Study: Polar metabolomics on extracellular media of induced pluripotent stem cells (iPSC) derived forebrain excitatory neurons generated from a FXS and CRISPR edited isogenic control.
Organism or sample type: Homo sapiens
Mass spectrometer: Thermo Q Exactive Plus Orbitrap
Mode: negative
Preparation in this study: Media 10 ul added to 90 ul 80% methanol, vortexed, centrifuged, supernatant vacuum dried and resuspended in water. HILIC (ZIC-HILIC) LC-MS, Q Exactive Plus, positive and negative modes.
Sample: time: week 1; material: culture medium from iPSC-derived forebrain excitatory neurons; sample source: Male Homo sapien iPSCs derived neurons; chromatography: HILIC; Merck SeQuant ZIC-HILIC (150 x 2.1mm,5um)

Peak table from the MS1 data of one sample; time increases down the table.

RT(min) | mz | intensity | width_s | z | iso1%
2.28 | 110.071 | 4.9e4 | 7 | - | -
2.28 | 174.086 | 4.6e4 | 11 | - | -
2.28 | 190.081 | 4.5e4 | 7 | - | -
2.28 | 94.037 | 4.2e4 | 6 | - | -
2.28 | 288.255 | 4.1e4 | 7 | - | -
2.29 | 351.033 | 5.3e4 | 9 | - | -
2.31 | 440.098 | 1.4e5 | 8 | - | -
2.31 | 79.956 | 8.7e4 | 19 | - | -
2.31 | 106.036 | 8.0e4 | 16 | - | -
2.31 | 96.044 | 5.2e4 | 9 | - | -
2.31 | 143.070 | 4.8e4 | 20 | - | -
2.31 | 343.132 | 4.5e4 | 7 | - | -
2.31 | 530.103 | 4.4e4 | 9 | - | -
2.31 | 456.130 | 9.4e4 | 11 | - | -
2.31 | 570.057 | 3.6e4 | 7 | - | -
2.33 | 92.013 | 5.6e4 | 14 | - | -
2.33 | 271.119 | 3.6e4 | 7 | - | -
2.33 | 269.249 | 3.1e4 | 12 | - | -
2.36 | 242.176 | 1.6e5 | 7 | - | -
2.36 | 171.030 | 7.0e4 | 16 | - | -
2.36 | 78.957 | 6.5e4 | 7 | - | -
2.36 | 137.940 | 6.1e4 | 23 | - | -
2.36 | 192.088 | 5.1e4 | 9 | - | -
2.36 | 103.039 | 5.0e4 | 6 | - | -
2.36 | 217.084 | 4.7e4 | 7 | - | -
2.38 | 200.129 | 2.6e5 | 9 | - | -
2.38 | 106.980 | 1.6e5 | 21 | - | -
2.38 | 170.027 | 1.2e5 | 10 | - | -
2.38 | 221.104 | 9.8e4 | 10 | - | -
2.38 | 215.068 | 7.0e4 | 11 | - | -
2.38 | 123.030 | 7.0e4 | 20 | - | -
2.38 | 115.003 | 5.9e4 | 17 | - | -
2.38 | 93.019 | 5.2e4 | 19 | - | -
2.38 | 139.061 | 5.0e4 | 10 | - | -
2.38 | 295.119 | 3.0e4 | 6 | - | -
2.38 | 306.111 | 3.1e4 | 6 | - | -
2.40 | 117.020 | 2.4e5 | 13 | - | -
2.40 | 191.093 | 2.2e5 | 163 | - | -
2.40 | 100.998 | 1.1e5 | 20 | - | -
2.40 | 76.987 | 8.8e4 | 16 | - | -
2.40 | 102.055 | 7.7e4 | 73 | - | -
2.40 | 151.039 | 6.7e4 | 14 | - | -
2.40 | 141.030 | 5.5e4 | 14 | - | -
2.40 | 235.074 | 5.3e4 | 6 | - | -
2.40 | 214.092 | 5.3e4 | 13 | - | -
2.40 | 301.121 | 5.1e4 | 9 | - | -
2.40 | 107.031 | 5.1e4 | 6 | - | -
2.40 | 130.929 | 5.1e4 | 14 | - | -
2.40 | 147.075 | 4.7e4 | 7 | - | -
2.40 | 272.116 | 3.8e4 | 4 | - | -
2.40 | 229.108 | 3.4e4 | 9 | - | -
2.40 | 232.120 | 3.3e4 | 6 | - | -
2.40 | 243.064 | 3.0e4 | 3 | - | -
2.41 | 397.833 | 3.1e4 | 7 | - | -
2.43 | 498.013 | 2.0e5 | 6 | 1 | 28
2.43 | 207.012 | 1.7e5 | 9 | - | -
2.43 | 229.941 | 9.7e4 | 10 | - | -
2.43 | 350.028 | 9.0e4 | 9 | - | -
2.43 | 109.003 | 6.3e4 | 14 | - | -
2.43 | 99.055 | 5.6e4 | 7 | - | -
2.43 | 185.027 | 5.4e4 | 6 | - | -
2.43 | 125.071 | 4.8e4 | 19 | - | -
2.45 | 171.102 | 9.5e4 | 20 | - | -
2.45 | 482.070 | 8.5e4 | 7 | - | -
2.45 | 100.984 | 6.1e4 | 16 | - | -
2.45 | 140.071 | 4.7e4 | 6 | - | -
2.45 | 107.049 | 4.6e4 | 7 | - | -
2.45 | 466.114 | 3.9e4 | 6 | - | -
2.45 | 438.080 | 3.2e4 | 9 | - | -
2.46 | 273.125 | 1.7e5 | 6 | 1 | 21
2.46 | 264.147 | 5.0e4 | 7 | - | -
2.46 | 684.221 | 3.9e4 | 6 | 1 | 64
2.48 | 186.113 | 2.2e5 | 6 | - | -
2.48 | 154.086 | 9.5e4 | 13 | - | -
2.48 | 157.086 | 5.8e4 | 23 | - | -
2.48 | 223.108 | 3.1e4 | 4 | - | -
2.48 | 447.130 | 3.0e4 | 6 | - | -
2.48 | 458.145 | 4.9e4 | 7 | - | -
2.50 | 218.082 | 1.5e5 | 6 | - | -
2.50 | 199.098 | 5.6e4 | 19 | - | -
2.50 | 155.070 | 4.9e4 | 7 | - | -
2.50 | 194.905 | 4.7e4 | 9 | - | -
2.50 | 109.051 | 4.7e4 | 7 | - | -
2.50 | 120.032 | 3.6e4 | 7 | - | -
2.50 | 229.155 | 3.5e4 | 6 | - | -
2.50 | 242.566 | 1.5e5 | 7 | - | -
2.50 | 298.942 | 4.2e4 | 7 | - | -
2.52 | 116.902 | 8.7e4 | 13 | - | -
2.52 | 128.071 | 7.1e4 | 10 | - | -
2.52 | 186.067 | 6.0e4 | 22 | - | -
2.52 | 215.105 | 6.0e4 | 19 | - | -
2.52 | 90.970 | 5.6e4 | 10 | - | -
2.53 | 281.108 | 5.5e4 | 7 | - | -
2.53 | 526.034 | 3.2e4 | 65 | - | -
2.55 | 188.065 | 3.8e4 | 9 | - | -
2.55 | 293.127 | 3.2e4 | 16 | - | -
2.57 | 196.010 | 9.3e4 | 12 | - | -
2.57 | 118.899 | 9.1e4 | 11 | - | -
2.57 | 88.047 | 4.5e4 | 6 | - | -
2.57 | 250.109 | 3.7e4 | 4 | - | -
